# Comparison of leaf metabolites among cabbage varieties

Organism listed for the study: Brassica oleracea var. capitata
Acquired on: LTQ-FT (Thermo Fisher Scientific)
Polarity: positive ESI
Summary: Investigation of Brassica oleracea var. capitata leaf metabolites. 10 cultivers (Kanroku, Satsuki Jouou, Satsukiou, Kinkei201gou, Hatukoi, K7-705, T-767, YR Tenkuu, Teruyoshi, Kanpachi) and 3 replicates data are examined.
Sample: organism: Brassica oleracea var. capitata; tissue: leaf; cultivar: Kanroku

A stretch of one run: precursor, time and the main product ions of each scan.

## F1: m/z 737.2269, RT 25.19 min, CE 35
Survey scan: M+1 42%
pic 207.083 / 14; pic 351.106 / 15; pic 369.040 / 100

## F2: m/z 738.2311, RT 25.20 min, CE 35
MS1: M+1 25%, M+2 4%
pic 207.176 / 19; pic 208.170 / 6; pic 271.317 / 3; pic 350.840 / 7; pic 352.098 / 8; pic 369.063 / 97; pic 370.084 / 100; pic 522.174 / 2; pic 576.023 / 2; pic 607.133 / 2; pic 617.231 / 5; pic 720.327 / 2

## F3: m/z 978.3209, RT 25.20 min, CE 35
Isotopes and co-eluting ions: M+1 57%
pic 369.062 / 9; pic 369.990 / 14; pic 540.447 / 7; pic 542.690 / 18; pic 548.767 / 15; pic 589.305 / 20; pic 623.324 / 10; pic 669.701 / 7; pic 699.181 / 30; pic 734.243 / 21; pic 737.039 / 44; pic 794.820 / 22; pic 797.566 / 18; pic 804.259 / 13; pic 815.700 / 77; pic 816.462 / 16; pic 846.735 / 4; pic 847.991 / 20; pic 877.197 / 26; pic 898.556 / 22; pic 899.332 / 26; pic 932.083 / 48; pic 942.740 / 15; pic 949.451 / 19; pic 957.844 / 100; pic 960.309 / 54; pic 961.339 / 18

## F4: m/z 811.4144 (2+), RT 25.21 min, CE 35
pic 308.200 / 3; pic 665.864 / 5; pic 666.654 / 10; pic 679.836 / 18; pic 680.507 / 32; pic 681.377 / 3; pic 722.769 / 11; pic 723.524 / 3; pic 727.842 / 4; pic 736.667 / 100; pic 737.459 / 20; pic 788.199 / 13; pic 789.036 / 5; pic 793.613 / 8; pic 794.400 / 3; pic 801.709 / 4; pic 994.400 / 3; pic 995.508 / 3; pic 1065.500 / 6; pic 1066.484 / 4; pic 1164.604 / 12; pic 1165.574 / 14; pic 1166.594 / 5; pic 1221.501 / 4; pic 1222.585 / 5

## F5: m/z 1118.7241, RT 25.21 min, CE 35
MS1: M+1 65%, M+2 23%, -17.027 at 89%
pic 640.613 / 75; pic 765.149 / 11; pic 794.283 / 16; pic 956.594 / 57; pic 980.060 / 100; pic 1068.449 / 30

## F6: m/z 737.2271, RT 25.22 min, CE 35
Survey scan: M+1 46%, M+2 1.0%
pic 207.152 / 15; pic 350.934 / 14; pic 369.062 / 100

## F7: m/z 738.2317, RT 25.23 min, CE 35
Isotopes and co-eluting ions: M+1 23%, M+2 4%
pic 207.139 / 19; pic 208.144 / 10; pic 304.353 / 3; pic 305.321 / 2; pic 351.097 / 10; pic 352.057 / 14; pic 369.060 / 100; pic 370.096 / 100; pic 575.087 / 2; pic 682.012 / 3; pic 702.123 / 3

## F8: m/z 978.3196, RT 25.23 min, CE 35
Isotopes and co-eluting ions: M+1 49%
pic 369.064 / 21; pic 448.450 / 23; pic 513.312 / 31; pic 568.321 / 38; pic 636.766 / 10; pic 654.374 / 29; pic 655.522 / 20; pic 658.708 / 8; pic 736.708 / 100; pic 737.321 / 73; pic 748.896 / 14; pic 814.998 / 12; pic 830.799 / 30; pic 847.295 / 43; pic 860.789 / 9; pic 883.201 / 30; pic 959.481 / 62; pic 960.175 / 95

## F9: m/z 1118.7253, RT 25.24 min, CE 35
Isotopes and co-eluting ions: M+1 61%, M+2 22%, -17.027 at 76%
pic 821.878 / 62; pic 881.332 / 78; pic 945.086 / 44; pic 955.944 / 57; pic 989.316 / 100; pic 1086.674 / 61

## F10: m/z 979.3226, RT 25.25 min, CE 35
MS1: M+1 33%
pic 549.867 / 12; pic 620.327 / 53; pic 622.312 / 40; pic 628.421 / 22; pic 655.392 / 15; pic 698.091 / 8; pic 726.319 / 40; pic 738.035 / 46; pic 800.584 / 65; pic 817.409 / 100; pic 850.885 / 30; pic 867.530 / 59; pic 915.061 / 90; pic 934.499 / 80; pic 950.873 / 38; pic 961.425 / 36

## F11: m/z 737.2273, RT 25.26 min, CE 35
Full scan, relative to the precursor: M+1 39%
pic 207.196 / 12; pic 351.119 / 14; pic 369.023 / 100

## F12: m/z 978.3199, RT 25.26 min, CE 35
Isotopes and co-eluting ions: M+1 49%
pic 292.186 / 7; pic 369.205 / 14; pic 398.116 / 42; pic 639.365 / 39; pic 654.354 / 32; pic 667.271 / 37; pic 671.135 / 46; pic 680.487 / 47; pic 694.744 / 38; pic 696.215 / 31; pic 736.703 / 100; pic 796.939 / 27; pic 798.182 / 13; pic 816.317 / 36; pic 928.052 / 36; pic 934.216 / 51; pic 946.536 / 61; pic 959.737 / 60; pic 960.677 / 88

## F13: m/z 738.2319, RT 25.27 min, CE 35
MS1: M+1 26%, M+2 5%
pic 207.047 / 18; pic 208.075 / 9; pic 351.024 / 9; pic 352.065 / 12; pic 369.000 / 100; pic 370.149 / 84; pic 566.179 / 2; pic 584.110 / 2; pic 592.318 / 2; pic 702.066 / 2

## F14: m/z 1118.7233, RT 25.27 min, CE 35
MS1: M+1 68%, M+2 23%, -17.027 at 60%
pic 518.341 / 100; pic 749.796 / 44; pic 774.102 / 70; pic 840.774 / 13; pic 937.902 / 37; pic 1025.367 / 20; pic 1091.942 / 11

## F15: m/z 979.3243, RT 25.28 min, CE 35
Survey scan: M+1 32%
pic 295.139 / 21; pic 352.204 / 28; pic 381.208 / 23; pic 433.135 / 52; pic 456.439 / 40; pic 548.380 / 40; pic 560.002 / 18; pic 575.707 / 59; pic 628.728 / 32; pic 630.243 / 27; pic 654.568 / 20; pic 655.259 / 100; pic 656.367 / 27; pic 707.302 / 33; pic 722.437 / 25; pic 725.425 / 33; pic 737.051 / 29; pic 738.008 / 17; pic 761.469 / 26; pic 805.062 / 17; pic 816.645 / 30; pic 817.537 / 85; pic 821.559 / 26; pic 847.740 / 80; pic 864.400 / 37; pic 866.428 / 24; pic 951.414 / 24; pic 961.293 / 37

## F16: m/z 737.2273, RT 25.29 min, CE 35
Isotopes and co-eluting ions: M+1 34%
pic 207.097 / 13; pic 350.995 / 13; pic 369.126 / 100

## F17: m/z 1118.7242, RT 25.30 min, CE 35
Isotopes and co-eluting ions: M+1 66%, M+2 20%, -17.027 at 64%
pic 364.320 / 10; pic 733.995 / 16; pic 762.038 / 22; pic 884.144 / 40; pic 907.603 / 11; pic 925.509 / 100; pic 956.215 / 10; pic 956.907 / 9; pic 1044.742 / 37; pic 1100.573 / 38

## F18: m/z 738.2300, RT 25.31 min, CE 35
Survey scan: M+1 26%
pic 207.095 / 23; pic 208.175 / 13; pic 253.088 / 3; pic 292.103 / 2; pic 351.209 / 10; pic 352.031 / 13; pic 369.072 / 97; pic 370.149 / 100; pic 421.244 / 3; pic 522.352 / 3; pic 575.670 / 5; pic 596.473 / 4; pic 640.891 / 3; pic 666.920 / 2; pic 710.324 / 2; pic 720.016 / 6; pic 722.368 / 4; pic 724.197 / 3

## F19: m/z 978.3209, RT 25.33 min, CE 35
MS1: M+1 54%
pic 540.237 / 17; pic 579.071 / 8; pic 635.418 / 8; pic 726.411 / 23; pic 737.102 / 100; pic 741.345 / 20; pic 786.126 / 15; pic 797.525 / 15; pic 798.382 / 25; pic 815.576 / 38; pic 816.614 / 41; pic 849.577 / 11; pic 882.562 / 11; pic 915.465 / 31; pic 928.152 / 28; pic 931.572 / 11; pic 942.377 / 14; pic 946.433 / 60; pic 959.490 / 42

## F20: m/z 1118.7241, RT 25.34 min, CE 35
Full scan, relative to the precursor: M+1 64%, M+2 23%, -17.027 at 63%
pic 390.146 / 30; pic 563.355 / 58; pic 987.452 / 99; pic 1013.942 / 63; pic 1020.905 / 86; pic 1100.061 / 100; pic 1100.723 / 60

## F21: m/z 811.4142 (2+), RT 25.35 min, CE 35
pic 308.199 / 2; pic 666.073 / 12; pic 666.974 / 2; pic 671.409 / 2; pic 680.120 / 46; pic 681.026 / 13; pic 722.648 / 13; pic 723.547 / 2; pic 727.731 / 5; pic 728.528 / 3; pic 736.630 / 100; pic 737.477 / 22; pic 788.164 / 18; pic 789.078 / 5; pic 793.133 / 5; pic 794.066 / 5; pic 801.694 / 6; pic 994.436 / 3; pic 995.547 / 3; pic 1065.511 / 7; pic 1066.475 / 4; pic 1164.479 / 16; pic 1165.585 / 12; pic 1166.561 / 4; pic 1221.596 / 6; pic 1222.622 / 5

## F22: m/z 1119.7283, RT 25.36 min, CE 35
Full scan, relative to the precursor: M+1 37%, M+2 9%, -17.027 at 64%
pic 406.214 / 76; pic 499.853 / 50; pic 864.306 / 19; pic 889.167 / 42; pic 895.200 / 57; pic 957.546 / 41; pic 1078.060 / 74; pic 1082.636 / 100

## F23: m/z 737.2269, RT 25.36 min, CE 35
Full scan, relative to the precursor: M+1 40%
pic 207.232 / 11; pic 351.025 / 12; pic 369.063 / 100; pic 595.501 / 3; pic 666.690 / 2; pic 679.872 / 2; pic 680.821 / 3; pic 719.611 / 2

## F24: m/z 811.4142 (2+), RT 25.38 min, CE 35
pic 308.225 / 2; pic 456.233 / 2; pic 665.820 / 9; pic 666.549 / 8; pic 680.071 / 49; pic 680.979 / 10; pic 722.613 / 10; pic 723.479 / 3; pic 727.711 / 3; pic 736.616 / 100; pic 737.492 / 11; pic 787.794 / 9; pic 788.542 / 13; pic 792.835 / 4; pic 793.577 / 11; pic 794.491 / 3; pic 802.013 / 4; pic 994.468 / 4; pic 1065.425 / 7; pic 1066.457 / 4; pic 1164.531 / 16; pic 1165.616 / 11; pic 1166.598 / 3; pic 1221.557 / 6; pic 1222.651 / 4

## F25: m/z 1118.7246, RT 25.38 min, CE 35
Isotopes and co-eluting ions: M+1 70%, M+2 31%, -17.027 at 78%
pic 678.317 / 9; pic 843.126 / 100; pic 848.225 / 24; pic 858.500 / 23; pic 888.623 / 26; pic 892.273 / 4; pic 894.338 / 5; pic 956.610 / 4; pic 962.792 / 6; pic 1078.799 / 8; pic 1100.638 / 7

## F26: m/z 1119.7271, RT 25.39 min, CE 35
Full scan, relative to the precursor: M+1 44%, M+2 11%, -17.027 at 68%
pic 476.711 / 11; pic 493.722 / 13; pic 628.392 / 12; pic 682.161 / 100; pic 764.459 / 9; pic 845.756 / 20; pic 891.935 / 25; pic 895.339 / 77; pic 971.850 / 14; pic 1009.754 / 30; pic 1075.920 / 31; pic 1097.957 / 63

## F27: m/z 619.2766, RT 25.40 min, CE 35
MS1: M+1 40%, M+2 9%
pic 287.234 / 2; pic 452.284 / 36; pic 460.217 / 4; pic 496.036 / 3; pic 575.112 / 100; pic 601.224 / 87

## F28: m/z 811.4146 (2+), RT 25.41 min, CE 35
pic 308.137 / 3; pic 439.238 / 2; pic 456.220 / 2; pic 665.772 / 5; pic 666.603 / 12; pic 680.131 / 54; pic 680.999 / 17; pic 722.747 / 16; pic 723.586 / 5; pic 728.165 / 7; pic 736.717 / 100; pic 737.552 / 26; pic 787.784 / 3; pic 788.525 / 20; pic 789.538 / 3; pic 793.358 / 7; pic 794.136 / 8; pic 801.858 / 6; pic 994.476 / 4; pic 995.400 / 3; pic 1065.467 / 7; pic 1066.495 / 7; pic 1164.561 / 10; pic 1165.516 / 20; pic 1166.517 / 5; pic 1221.693 / 4; pic 1222.590 / 6; pic 1223.500 / 3

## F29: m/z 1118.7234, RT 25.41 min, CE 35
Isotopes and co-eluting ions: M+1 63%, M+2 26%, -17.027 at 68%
pic 711.477 / 18; pic 763.168 / 50; pic 775.994 / 38; pic 813.287 / 43; pic 828.850 / 73; pic 835.156 / 46; pic 893.039 / 18; pic 894.493 / 100; pic 916.486 / 26; pic 1091.953 / 33; pic 1098.371 / 45; pic 1100.299 / 61

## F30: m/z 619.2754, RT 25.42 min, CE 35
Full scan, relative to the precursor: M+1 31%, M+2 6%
pic 287.086 / 2; pic 452.185 / 41; pic 460.207 / 4; pic 496.104 / 4; pic 557.030 / 3; pic 575.234 / 100; pic 601.197 / 89

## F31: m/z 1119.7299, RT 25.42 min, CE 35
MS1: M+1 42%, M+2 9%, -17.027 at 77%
pic 444.950 / 72; pic 646.922 / 72; pic 666.443 / 18; pic 806.210 / 31; pic 858.271 / 53; pic 957.151 / 16; pic 1083.088 / 12; pic 1101.717 / 100

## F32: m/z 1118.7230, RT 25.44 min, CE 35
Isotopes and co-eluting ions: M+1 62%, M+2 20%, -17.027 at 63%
pic 844.354 / 31; pic 894.395 / 100; pic 966.783 / 34; pic 988.707 / 45; pic 990.375 / 22; pic 1091.723 / 89

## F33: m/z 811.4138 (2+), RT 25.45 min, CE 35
pic 308.160 / 3; pic 665.856 / 4; pic 666.550 / 7; pic 679.766 / 22; pic 680.515 / 33; pic 722.686 / 13; pic 723.760 / 4; pic 727.700 / 4; pic 728.680 / 4; pic 736.617 / 100; pic 737.409 / 17; pic 738.040 / 3; pic 788.129 / 21; pic 788.979 / 4; pic 792.849 / 2; pic 793.690 / 7; pic 801.705 / 5; pic 994.422 / 3; pic 995.534 / 2; pic 1065.446 / 7; pic 1066.509 / 5; pic 1164.543 / 14; pic 1165.515 / 12; pic 1166.650 / 4; pic 1221.521 / 4; pic 1222.509 / 4

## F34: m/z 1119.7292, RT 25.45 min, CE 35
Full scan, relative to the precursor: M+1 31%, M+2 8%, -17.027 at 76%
pic 693.464 / 24; pic 777.324 / 14; pic 939.212 / 46; pic 956.990 / 18; pic 965.275 / 75; pic 990.345 / 34; pic 1026.202 / 22; pic 1091.485 / 16; pic 1092.621 / 97; pic 1101.482 / 100

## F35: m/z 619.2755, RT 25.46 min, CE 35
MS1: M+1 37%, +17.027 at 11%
pic 287.233 / 2; pic 452.171 / 48; pic 460.299 / 5; pic 496.098 / 2; pic 575.129 / 100; pic 601.179 / 100

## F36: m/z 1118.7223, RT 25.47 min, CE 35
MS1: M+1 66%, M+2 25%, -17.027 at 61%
pic 633.297 / 13; pic 678.229 / 39; pic 796.534 / 15; pic 827.253 / 14; pic 943.477 / 31; pic 949.820 / 15; pic 1023.220 / 100; pic 1100.648 / 6

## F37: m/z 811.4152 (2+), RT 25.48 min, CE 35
pic 308.159 / 3; pic 666.154 / 12; pic 666.898 / 2; pic 679.778 / 17; pic 680.418 / 42; pic 681.417 / 4; pic 722.694 / 14; pic 723.499 / 3; pic 727.780 / 4; pic 736.695 / 100; pic 737.475 / 32; pic 788.536 / 20; pic 792.945 / 3; pic 793.677 / 10; pic 794.533 / 3; pic 801.889 / 4; pic 994.447 / 3; pic 995.540 / 3; pic 996.484 / 2; pic 1065.557 / 6; pic 1066.504 / 7; pic 1067.473 / 2; pic 1164.519 / 14; pic 1165.544 / 15; pic 1166.609 / 5; pic 1221.563 / 4; pic 1222.531 / 6

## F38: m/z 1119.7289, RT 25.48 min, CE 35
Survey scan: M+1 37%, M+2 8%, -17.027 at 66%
pic 660.965 / 25; pic 818.779 / 5; pic 832.484 / 72; pic 863.537 / 17; pic 925.393 / 28; pic 962.380 / 56; pic 968.635 / 14; pic 983.499 / 100; pic 1075.663 / 8; pic 1088.588 / 27; pic 1101.087 / 79

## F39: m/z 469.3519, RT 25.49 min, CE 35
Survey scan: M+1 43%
pic 159.998 / 38; pic 209.082 / 6; pic 210.212 / 10; pic 216.818 / 13; pic 241.950 / 23; pic 289.197 / 17; pic 327.182 / 19; pic 331.292 / 6; pic 339.035 / 7; pic 346.839 / 13; pic 354.977 / 4; pic 365.225 / 18; pic 371.210 / 8; pic 380.239 / 8; pic 384.225 / 5; pic 399.218 / 27; pic 409.478 / 57; pic 412.869 / 16; pic 423.417 / 13; pic 424.830 / 13; pic 436.137 / 13; pic 437.201 / 36; pic 441.208 / 9; pic 450.363 / 18; pic 451.232 / 100; pic 452.143 / 44; pic 453.020 / 21; pic 460.475 / 24

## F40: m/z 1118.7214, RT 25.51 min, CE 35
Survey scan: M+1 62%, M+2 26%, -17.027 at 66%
pic 581.131 / 48; pic 660.448 / 51; pic 794.245 / 27; pic 809.231 / 41; pic 908.577 / 100

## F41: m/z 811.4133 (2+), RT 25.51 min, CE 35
pic 308.112 / 3; pic 666.199 / 12; pic 666.988 / 5; pic 679.821 / 9; pic 680.496 / 46; pic 722.736 / 11; pic 723.497 / 8; pic 728.048 / 4; pic 736.320 / 18; pic 737.015 / 100; pic 738.030 / 6; pic 788.322 / 16; pic 789.000 / 9; pic 793.341 / 6; pic 793.973 / 8; pic 801.796 / 3; pic 802.540 / 2; pic 994.597 / 2; pic 995.427 / 4; pic 1065.607 / 5; pic 1066.478 / 7; pic 1067.496 / 3; pic 1164.615 / 12; pic 1165.652 / 16; pic 1166.616 / 5; pic 1221.497 / 5; pic 1222.480 / 7; pic 1223.545 / 3

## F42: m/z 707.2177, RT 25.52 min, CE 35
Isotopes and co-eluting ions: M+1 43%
pic 207.052 / 31; pic 321.126 / 9; pic 339.035 / 50; pic 350.976 / 12; pic 369.025 / 100

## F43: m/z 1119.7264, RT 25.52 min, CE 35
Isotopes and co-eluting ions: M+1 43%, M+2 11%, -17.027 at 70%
pic 388.106 / 96; pic 694.639 / 56; pic 715.231 / 22; pic 736.213 / 51; pic 751.575 / 33; pic 822.197 / 29; pic 962.473 / 100; pic 1021.807 / 62; pic 1030.006 / 14; pic 1083.243 / 60; pic 1087.653 / 47; pic 1091.513 / 50

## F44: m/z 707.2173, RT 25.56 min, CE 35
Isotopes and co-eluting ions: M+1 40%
pic 207.134 / 29; pic 321.186 / 6; pic 339.053 / 53; pic 350.982 / 10; pic 369.066 / 100

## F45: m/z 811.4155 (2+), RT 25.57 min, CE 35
pic 666.117 / 11; pic 667.020 / 3; pic 679.851 / 27; pic 680.506 / 38; pic 722.656 / 14; pic 723.422 / 3; pic 728.096 / 3; pic 736.627 / 100; pic 737.451 / 23; pic 787.910 / 9; pic 788.528 / 15; pic 793.332 / 6; pic 793.987 / 4; pic 801.692 / 6; pic 994.441 / 4; pic 995.524 / 2; pic 1065.389 / 6; pic 1066.483 / 5; pic 1067.404 / 2; pic 1164.497 / 15; pic 1165.580 / 12; pic 1166.565 / 4; pic 1221.610 / 6; pic 1222.635 / 5

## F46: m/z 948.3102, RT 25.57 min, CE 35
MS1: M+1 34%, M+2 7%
pic 488.321 / 32; pic 512.357 / 13; pic 523.448 / 16; pic 543.612 / 25; pic 592.638 / 19; pic 624.340 / 48; pic 650.650 / 19; pic 654.152 / 19; pic 679.569 / 17; pic 689.614 / 18; pic 722.427 / 38; pic 723.673 / 42; pic 736.998 / 16; pic 749.399 / 100; pic 767.278 / 57; pic 768.269 / 62; pic 774.449 / 20; pic 776.524 / 26; pic 781.436 / 16; pic 785.471 / 25; pic 816.335 / 31; pic 818.636 / 21; pic 835.155 / 50; pic 903.132 / 53; pic 912.251 / 49; pic 915.803 / 15; pic 919.007 / 38; pic 930.213 / 64

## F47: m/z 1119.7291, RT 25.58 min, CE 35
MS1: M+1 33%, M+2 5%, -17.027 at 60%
pic 654.562 / 30; pic 655.371 / 52; pic 724.812 / 25; pic 751.247 / 46; pic 795.524 / 37; pic 812.675 / 100; pic 823.368 / 54; pic 833.512 / 18; pic 864.500 / 35; pic 895.220 / 85; pic 945.190 / 34; pic 957.652 / 56; pic 959.481 / 91; pic 1075.405 / 73; pic 1083.352 / 39; pic 1101.552 / 49

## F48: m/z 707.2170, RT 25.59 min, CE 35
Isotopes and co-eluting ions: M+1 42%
pic 207.071 / 36; pic 321.119 / 4; pic 339.096 / 55; pic 351.068 / 10; pic 369.119 / 100; pic 545.237 / 3

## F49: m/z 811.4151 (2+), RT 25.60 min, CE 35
pic 538.230 / 2; pic 666.080 / 9; pic 666.853 / 2; pic 679.814 / 22; pic 680.500 / 37; pic 722.336 / 6; pic 723.034 / 9; pic 727.753 / 5; pic 736.628 / 100; pic 737.474 / 19; pic 788.175 / 19; pic 789.072 / 4; pic 793.577 / 6; pic 801.762 / 4; pic 994.468 / 4; pic 1065.555 / 6; pic 1066.554 / 5; pic 1164.567 / 15; pic 1165.544 / 10; pic 1166.575 / 4; pic 1221.508 / 6; pic 1222.523 / 5; pic 1223.491 / 2

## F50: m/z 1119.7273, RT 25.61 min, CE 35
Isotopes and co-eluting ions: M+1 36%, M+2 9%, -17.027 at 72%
pic 751.242 / 33; pic 794.509 / 10; pic 921.334 / 12; pic 972.023 / 32; pic 1009.029 / 100; pic 1045.968 / 11; pic 1054.206 / 14; pic 1078.709 / 73; pic 1100.504 / 26; pic 1101.268 / 41

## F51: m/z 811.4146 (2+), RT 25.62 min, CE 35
pic 666.128 / 11; pic 666.851 / 3; pic 680.178 / 49; pic 680.971 / 11; pic 722.721 / 16; pic 727.959 / 6; pic 736.654 / 100; pic 737.490 / 27; pic 788.244 / 17; pic 788.969 / 4; pic 793.551 / 9; pic 794.432 / 2; pic 801.775 / 4; pic 994.483 / 3; pic 995.469 / 5; pic 1065.460 / 5; pic 1066.486 / 6; pic 1164.549 / 14; pic 1165.505 / 14; pic 1166.559 / 4; pic 1221.542 / 6; pic 1222.599 / 6; pic 1223.579 / 2
